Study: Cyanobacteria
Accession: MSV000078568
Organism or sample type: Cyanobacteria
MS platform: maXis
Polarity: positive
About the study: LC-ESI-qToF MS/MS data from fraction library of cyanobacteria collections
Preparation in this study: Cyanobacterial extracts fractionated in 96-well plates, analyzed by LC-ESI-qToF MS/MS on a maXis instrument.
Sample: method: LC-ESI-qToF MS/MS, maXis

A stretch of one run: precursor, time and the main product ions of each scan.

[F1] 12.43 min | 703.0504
strong (>30%): 226.9508 430.9119 495.2610 701.4085
medium (5-30%): 158.9632 227.9525 228.9574 294.9343 362.9236 383.1429 431.9170 438.7226 498.9033 500.9103 551.3294 566.8874 607.3925 630.5720 634.8707 663.4490 685.4234 698.9882

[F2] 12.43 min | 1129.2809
strong (>30%): 466.5326 467.5344
medium (5-30%): 226.9492 430.9200 468.5433 685.4259
weak (<5%): 158.9653 420.8837 469.5432 583.8837 686.4272 741.0639 838.8209 846.4276

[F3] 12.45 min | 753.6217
strong (>30%): 685.4338 686.4365
medium (5-30%): 226.9511 687.4417 709.3785 710.3810 711.3787 712.3779 750.6665
weak (<5%): 94.0635 419.7368 713.3800

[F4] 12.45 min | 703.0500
strong (>30%): 226.9503 362.9244 430.9124 663.4493 701.4093
medium (5-30%): 90.9760 158.9615 289.1012 294.9335 431.9192 432.9200 439.2018 495.2623 498.8975 499.9036 551.3240 566.8875 634.8680 685.4302 699.4842 700.5283 701.4995

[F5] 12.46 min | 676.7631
strong (>30%): 439.2038 495.2642 496.2720 551.3278 663.4523 664.4553
medium (5-30%): 134.9984 174.9503 226.9488 268.9630 362.9239 363.1718 370.8640 390.2664 552.3273 574.4819 575.4683 607.3861 613.3391 662.0638 673.5322 673.9327

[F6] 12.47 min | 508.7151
strong (>30%): 125.0939 155.0671 158.9589 226.9634 237.8983 240.2642 255.2771 256.2622 286.3378 301.9728 361.2566 371.1678 372.0346 439.1482 440.1422 443.9239 453.2201 460.2108 484.0874 492.5363 503.9655 505.3467

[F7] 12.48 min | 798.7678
strong (>30%): 136.1118
medium (5-30%): 136.0481 136.1418 137.1062 138.1053 158.9657 226.9506 320.8613 347.1843 362.9284 388.8536 416.9339 430.9130 466.8334 467.3095 498.8996 498.9574 544.3784 663.4332 685.4335 686.4266 687.4435

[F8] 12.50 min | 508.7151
strong (>30%): 226.9476 254.2452 255.2900 256.2676 270.3100 270.9843 289.7860 290.7962 304.8844 304.9331 305.0338 306.0668 371.1587 393.2332 435.4339 438.2229 439.1519 442.1443 492.5384 505.2956 506.5303 507.1288

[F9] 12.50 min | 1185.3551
strong (>30%): 522.5967 523.5989
medium (5-30%): 226.9526 519.3762 520.2744 520.5844 521.6005 523.5547 524.5992 685.4256 686.4346 855.8172
weak (<5%): 158.9602 255.9995 431.2960 442.8055 498.9055 522.6788 643.1262 643.5564 855.0723 1115.3113

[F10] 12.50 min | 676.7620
strong (>30%): 495.2669 496.2633 551.3303 663.4528 664.4532
medium (5-30%): 135.0544 174.9483 226.9523 332.2375 336.9325 404.9590 439.0536 439.2048 474.9380 474.9857 552.3362 566.8949 574.4752 575.4933 592.3592 607.3919 644.3845
